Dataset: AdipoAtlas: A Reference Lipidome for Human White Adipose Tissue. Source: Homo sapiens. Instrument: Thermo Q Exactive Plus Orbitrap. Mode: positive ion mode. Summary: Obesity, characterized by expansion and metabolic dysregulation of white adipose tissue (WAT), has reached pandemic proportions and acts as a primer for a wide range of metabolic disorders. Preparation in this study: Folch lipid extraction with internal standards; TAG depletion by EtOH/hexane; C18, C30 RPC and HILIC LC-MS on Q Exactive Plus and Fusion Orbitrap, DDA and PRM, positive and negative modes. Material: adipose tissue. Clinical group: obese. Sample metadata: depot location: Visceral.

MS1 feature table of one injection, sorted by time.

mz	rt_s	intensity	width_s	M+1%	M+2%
507.364	440	8.4e5	14	17	-
214.084	440	8.2e5	8	-	-
158.154	440	6.4e5	383	-	-
400.306	442	9.3e5	9	-	-
427.282	443	6.6e5	10	-	-
674.462	444	4.2e6	8	42	9
679.418	444	4.7e6	9	40	12
466.426	444	1.3e6	9	30	5
695.392	446	2.6e6	9	40	8
510.356	446	2.0e6	16	28	-
508.278	446	6.4e5	12	28	-
486.296	448	1.2e6	12	-	-
508.376	451	2.6e6	22	29	-
300.290	453	3.4e6	10	20	-
322.272	453	1.1e6	9	22	-
289.274	453	6.6e5	9	-	-
146.980	454	4.5e6	36	-	-
288.922	454	1.1e6	22	-	-
220.935	454	7.8e5	15	5	-
214.084	455	1.1e6	16	-	-
226.951	455	1.3e6	19	-	-
269.226	456	1.0e6	10	27	-
214.085	456	9.1e5	8	-	-
214.095	456	8.6e5	30	-	-
220.935	458	7.4e5	20	-	-
100.076	459	5.8e6	7	-	-
159.011	460	8.1e5	72	-	-
125.986	460	1.4e6	12	-	-
146.980	461	4.4e6	13	-	-
141.000	462	3.4e6	53	-	-
149.023	462	1.4e6	30	-	-
125.986	463	1.3e6	15	5	-
100.076	466	5.6e6	8	-	-
365.266	467	1.4e6	9	24	-
214.084	468	9.4e5	10	-	-
223.096	468	6.6e5	78	-	-
149.023	470	1.4e6	20	-	-
114.092	470	1.2e6	30	-	-
146.980	471	4.5e6	23	-	-
105.954	471	6.5e5	125	-	-
326.305	473	1.9e6	11	21	-
214.085	473	8.6e5	12	-	-
114.092	474	1.1e6	3	-	-
141.000	476	3.8e6	22	-	-
214.085	476	9.3e5	3	-	-
214.084	476	8.7e5	15	-	-
217.089	476	8.5e5	241	-	-
382.293	476	8.1e5	9	24	-
403.282	476	7.9e5	9	25	-
373.211	477	2.1e6	13	23	-
125.986	477	1.2e6	2	-	-
360.311	477	1.2e6	10	21	-
354.337	477	1.1e6	19	-	-
100.076	477	6.2e6	18	-	-
214.095	478	8.4e5	16	-	-
114.092	479	1.1e6	5	-	-
214.084	480	7.2e5	3	-	-
164.921	480	7.1e5	62	-	-
367.183	481	1.9e6	10	-	-
637.373	482	6.2e5	9	37	10
546.353	483	4.8e6	10	26	-
716.473	483	4.0e6	8	42	12
361.166	483	1.9e6	10	19	-
125.986	483	1.5e6	25	-	-
721.428	483	9.0e5	9	42	12
429.154	483	8.7e5	12	21	-
114.092	484	1.1e6	5	-	-
184.073	485	8.9e5	11	-	-
427.303	485	6.0e5	11	25	-
428.373	486	7.7e5	14	-	-
430.389	486	7.1e5	10	27	-
214.095	487	7.9e5	9	-	-
214.084	489	1.1e6	10	-	-
214.095	490	6.6e5	5	-	-
102.092	491	2.7e6	8	-	-
164.013	491	6.2e5	129	-	-
394.293	491	3.5e6	9	23	-
504.441	491	2.4e6	10	37	6
400.378	491	9.3e5	12	-	-
354.300	492	4.2e6	10	25	2
214.095	492	8.4e5	4	-	-
482.324	493	2.1e6	10	-	-
474.335	493	6.0e5	9	43	-
100.076	495	6.0e6	5	-	-
349.211	495	4.9e6	10	23	2
343.194	495	9.7e5	9	24	-
310.274	495	8.1e5	8	-	-
483.328	495	6.1e5	10	-	-
149.023	495	1.4e6	12	-	-
496.421	495	6.1e5	8	33	-
417.199	496	1.1e6	13	25	-
411.182	496	7.5e5	11	26	-
102.092	497	3.6e6	11	-	-
141.000	498	3.0e6	2	-	-
353.266	498	8.1e5	9	26	-
583.415	500	1.1e6	8	48	-
452.394	500	8.5e5	8	26	-
355.284	503	6.4e5	13	-	-
104.107	504	3.8e6	2	-	-
125.986	504	1.2e6	3	4	-
226.951	504	1.2e6	8	-	-
288.922	504	7.8e5	7	-	-
220.934	504	6.0e5	7	-	-
104.107	505	5.5e6	4	-	-
395.277	505	1.3e6	10	24	-
214.084	505	8.5e5	13	-	-
100.076	506	5.5e6	4	-	-
408.368	506	9.3e5	9	-	-
149.023	507	1.2e6	4	-	-
214.084	508	9.7e5	11	-	-
443.253	509	5.7e5	11	-	-
438.298	509	1.7e6	11	22	-
614.340	509	1.6e6	10	-	-
149.023	509	1.3e6	3	-	-
114.092	510	1.2e6	21	9	-
184.073	510	6.8e5	3	-	-
524.390	510	6.6e5	11	25	-
526.377	511	5.6e6	13	13	-
562.327	511	1.8e6	11	28	7
149.023	511	1.4e6	5	-	-
393.199	511	1.3e6	16	22	-
387.182	511	9.8e5	13	21	-
325.211	512	2.2e6	10	-	-
159.011	512	9.4e5	46	10	-
375.227	512	6.8e5	8	28	-
214.084	512	8.3e5	4	-	-
364.342	513	1.3e6	9	-	-
125.986	513	1.3e6	6	-	-
184.073	513	8.0e5	7	-	-
379.282	513	2.3e6	4	28	-
214.095	513	9.9e5	51	-	-
114.092	514	1.1e6	4	-	-
102.092	515	3.1e6	13	-	-
550.387	515	2.5e6	13	31	5
524.350	515	7.7e5	12	15	-
421.253	515	1.8e6	10	23	-
339.289	515	1.0e6	7	19	-
313.274	516	1.0e6	7	-	-
332.287	516	8.6e5	6	-	-
369.240	516	6.9e5	9	21	-
655.488	516	5.9e5	9	38	-
214.084	517	7.8e5	4	-	-
331.284	519	3.8e6	6	-	-
348.311	519	1.9e6	6	17	-
214.084	519	1.0e6	7	-	-
504.306	519	2.2e6	11	31	5
320.316	519	1.3e6	9	22	-
125.986	519	1.1e6	4	-	-
282.279	520	2.0e6	10	21	-
303.289	521	1.5e6	9	21	-
308.295	521	6.5e5	8	26	-
483.327	522	2.8e6	10	-	-
506.457	522	2.2e6	9	35	6
526.288	522	9.0e5	11	30	-
114.092	522	1.2e6	8	-	-
125.986	522	1.1e6	4	-	-
758.483	524	1.4e6	9	49	14
149.023	524	1.5e6	12	-	-
102.092	525	3.8e6	4	-	-
386.326	525	1.6e6	12	24	-
214.084	525	7.6e5	9	-	-
363.253	525	7.5e5	19	-	-
415.357	525	6.0e5	8	29	-
125.986	526	9.9e5	3	-	-
408.308	527	7.1e5	11	-	-
228.196	529	1.9e6	9	14	-
100.076	529	6.2e6	9	-	-
509.240	529	8.0e5	11	-	-
102.092	530	3.2e6	9	-	-
114.092	530	1.1e6	10	-	-
339.289	530	5.4e6	6	24	2
395.256	530	3.6e6	16	23	7
141.000	530	3.6e6	15	-	-
265.253	530	2.8e6	8	18	-
118.065	531	2.2e6	30	-	-
441.252	531	1.0e6	11	23	-
447.269	532	2.0e6	11	24	-
149.023	533	1.5e6	6	-	-
214.084	533	1.1e6	16	-	-
158.154	534	6.8e5	63	-	-
100.076	535	5.8e6	8	-	-
104.107	535	3.0e6	5	-	-
223.096	536	7.3e5	28	-	-
226.951	536	1.4e6	14	-	-
114.092	536	1.1e6	4	-	-
102.092	537	2.8e6	5	-	-
125.986	538	1.2e6	11	-	-
103.956	539	1.4e6	106	-	-
226.951	540	1.5e6	3	-	-
114.092	540	1.1e6	4	-	-
214.084	541	1.0e6	16	-	-
102.092	542	3.1e6	14	-	-
540.426	542	8.2e5	11	-	-
149.023	542	1.4e6	8	-	-
226.951	543	1.5e6	3	4	-
220.935	543	7.1e5	9	-	-
114.092	544	1.0e6	3	-	-
518.457	544	4.8e6	10	39	6
226.951	544	1.5e6	8	4	-
494.405	544	7.3e5	9	31	-
146.980	547	4.8e6	59	-	-
149.023	548	1.4e6	6	-	-
164.013	548	7.0e5	48	-	-
177.055	549	1.3e6	302	-	-
341.269	550	4.5e6	8	23	-
363.250	550	2.8e6	8	23	2
117.018	550	1.4e6	9	-	-
229.143	550	1.1e6	9	18	-
125.986	551	1.1e6	2	-	-
146.980	551	4.8e6	6	-	-
450.379	552	8.7e5	9	-	-
214.095	552	9.2e5	18	-	-
105.954	552	6.6e5	55	-	-
226.951	553	1.2e6	2	-	-
159.011	554	1.0e6	44	-	-
149.023	555	1.2e6	4	-	-
103.956	555	1.4e6	5	-	-
226.951	556	1.4e6	3	-	-
146.980	557	4.8e6	3	-	-
164.013	557	7.2e5	9	-	-
159.030	557	6.9e5	7	-	-
420.324	558	5.0e6	12	26	-
334.310	558	1.6e6	10	25	4
266.284	558	1.4e6	10	-	-
382.355	558	1.2e6	8	24	-
468.441	558	8.0e5	10	-	-
213.185	558	8.3e5	9	-	-
785.710	559	3.2e6	8	-	-
382.380	559	1.0e6	6	12	-
382.357	559	8.6e5	5	32	-
763.728	559	7.2e5	8	51	18
364.357	559	1.2e6	9	28	-
406.352	559	6.1e5	9	-	-
226.951	560	1.6e6	4	-	-
214.095	560	8.7e5	9	-	-
270.243	560	5.7e5	9	20	-
374.326	560	1.1e6	10	-	-
226.180	560	7.5e5	10	16	-
431.384	560	6.3e5	8	29	-
408.308	561	2.6e6	10	23	3
244.191	561	2.5e6	9	14	-
786.713	561	1.7e6	8	-	-
226.951	562	1.6e6	4	-	-
103.956	562	1.3e6	12	-	-
145.986	562	5.9e5	536	-	-
469.365	563	9.7e5	3	-	-
446.376	563	6.9e5	11	-	-
149.023	564	1.3e6	3	-	-
424.282	564	9.6e5	11	-	-
220.934	565	8.3e5	22	-	-
165.091	566	5.4e6	9	12	-
429.373	566	5.0e6	9	33	4
508.376	566	9.1e5	17	31	-
141.000	566	3.3e6	7	-	-
469.365	567	1.5e6	4	27	6
485.339	567	9.8e5	9	37	-
433.331	567	8.2e5	9	29	-
467.333	567	1.8e6	11	15	-
468.357	567	1.6e6	8	-	-
487.339	567	1.1e6	8	33	8
367.282	567	8.1e5	8	26	-
149.023	568	1.3e6	4	-	-
488.311	568	1.2e6	11	30	-
510.293	568	7.0e5	12	-	-
469.366	569	9.6e5	5	-	-
149.023	569	1.3e6	3	-	-
214.095	569	8.1e5	9	-	-
214.084	570	9.2e5	13	-	-
102.092	570	3.4e6	31	-	-
103.956	572	1.3e6	8	-	-
149.023	573	1.4e6	10	-	-
270.279	573	9.4e5	9	20	-
223.133	573	9.0e5	9	18	-
226.951	574	1.6e6	10	-	-
104.107	574	9.3e5	16	6	-
214.095	577	9.1e5	11	-	-
379.318	578	8.8e5	10	25	-
620.089	579	6.8e5	12	68	-
146.980	579	4.8e6	26	-	-
285.298	579	8.9e5	14	-	-
216.923	579	6.0e5	47	-	-
220.934	580	1.0e6	29	-	-
510.392	580	9.2e5	21	-	-
619.754	580	7.3e5	13	-	-
214.084	581	1.0e6	6	-	-
226.951	581	1.8e6	10	-	-
177.055	582	1.3e6	27	-	-
214.084	583	9.8e5	11	-	-
288.922	583	1.3e6	43	-	-
605.079	583	9.4e5	13	83	-
367.282	583	8.1e5	9	22	-
100.076	584	5.9e6	3	-	-
590.404	586	7.4e5	16	-	-
214.095	587	8.7e5	17	-	-
328.321	588	2.4e6	9	21	2
350.303	588	7.7e5	10	29	-
100.076	588	6.1e6	4	-	-
214.084	589	8.6e5	8	-	-
409.331	590	5.4e6	10	25	3
590.738	590	8.3e5	13	53	-
575.728	591	7.2e5	12	102	-
159.011	591	1.0e6	30	-	-
146.980	592	4.7e6	6	-	-
103.956	592	1.3e6	24	-	-
223.096	592	7.2e5	57	-	-
105.954	592	6.3e5	49	-	-
214.085	593	9.2e5	9	-	-
100.076	594	5.9e6	3	10	-
214.084	595	8.8e5	7	-	-
159.011	595	1.1e6	20	-	-
377.242	595	8.0e5	5	26	-
431.313	596	1.4e6	5	25	-
410.301	597	2.9e6	8	23	3
114.092	597	1.2e6	50	-	-
453.295	597	1.0e6	5	24	-
226.951	597	1.5e6	8	-	-
832.562	597	6.5e5	15	97	-
339.287	598	1.3e6	9	-	-
369.199	598	6.8e5	5	-	-
102.092	598	3.4e6	33	-	-
431.169	599	1.2e6	7	20	-
511.327	599	8.5e5	7	-	-
158.964	599	7.8e5	12	-	-
214.084	600	9.8e5	5	-	-
363.182	600	8.8e5	7	25	-
811.051	600	7.0e5	15	53	-
345.218	600	6.0e5	7	21	-
152.947	601	7.8e5	9	-	-
100.076	602	6.2e6	5	-	-
436.317	602	2.5e6	9	25	-
810.549	602	7.7e5	16	48	-
365.302	603	1.5e6	10	25	-
141.000	606	3.7e6	38	9	-
149.023	606	1.8e6	24	-	-
788.536	606	1.0e6	15	-	-
214.095	606	8.3e5	20	-	-
159.030	606	6.9e5	17	-	-
534.374	608	3.1e6	9	28	-
909.783	608	2.1e6	6	67	25
186.044	608	1.6e6	9	-	-
524.345	608	9.9e5	10	-	-
767.024	608	7.6e5	13	53	-
789.038	608	7.4e5	15	60	-
482.360	608	5.5e6	8	27	6
492.383	608	3.7e6	9	27	-
125.986	608	3.0e6	19	6	-
167.013	608	1.7e6	10	9	-
491.386	608	1.2e6	7	-	-
528.357	608	1.0e6	6	25	-
193.086	608	6.1e5	3	-	-
141.000	609	3.2e6	3	-	-
214.095	609	1.1e6	25	-	-
214.085	609	7.5e5	10	-	-
362.236	610	2.1e6	10	-	-
321.210	610	1.1e6	10	23	-
339.221	610	7.9e5	11	21	-
426.394	610	7.5e5	9	-	-
186.044	611	1.4e6	9	10	-
381.267	611	9.7e5	10	24	-
145.017	611	7.4e5	9	-	-
745.011	611	6.9e5	15	-	-
433.331	611	2.6e6	9	29	6
236.071	611	7.8e5	16	-	-
367.215	611	7.1e5	10	25	-
141.000	612	3.8e6	12	-	-
193.086	612	9.0e5	8	14	-
455.334	612	7.5e5	9	29	-
766.523	613	9.1e5	15	-	-
164.921	613	1.1e6	58	-	-
389.197	614	2.4e6	16	20	-
422.360	614	8.4e5	10	32	-
625.448	614	7.4e5	14	-	-
332.292	615	1.1e6	8	-	-
744.510	615	1.0e6	17	33	-
400.378	615	1.6e6	9	29	-
228.069	616	6.5e5	337	13	-
395.214	616	2.4e6	8	20	-
551.425	616	8.4e5	9	-	-
327.227	616	7.1e5	10	-	-
103.956	618	1.1e6	10	-	-
226.951	619	1.4e6	5	-	-
102.092	619	3.5e6	3	-	-
114.092	619	1.2e6	16	-	-
396.383	619	1.1e6	9	28	-
279.159	620	2.5e6	10	21	-
167.034	620	8.3e5	8	-	-
457.185	620	6.9e5	13	-	-
209.081	620	6.1e5	7	14	-
226.951	620	1.3e6	3	-	-
214.084	621	1.0e6	7	-	-
100.076	621	5.7e6	3	11	-
436.342	621	1.3e6	8	27	-
125.986	622	1.3e6	22	-	-
549.409	623	3.5e6	9	40	-
567.420	623	2.7e6	9	42	10
722.497	623	7.3e5	15	85	-
429.240	623	1.3e6	8	28	10
226.951	624	1.5e6	2	-	-
700.484	624	6.1e5	17	-	-
223.096	625	7.4e5	11	-	-
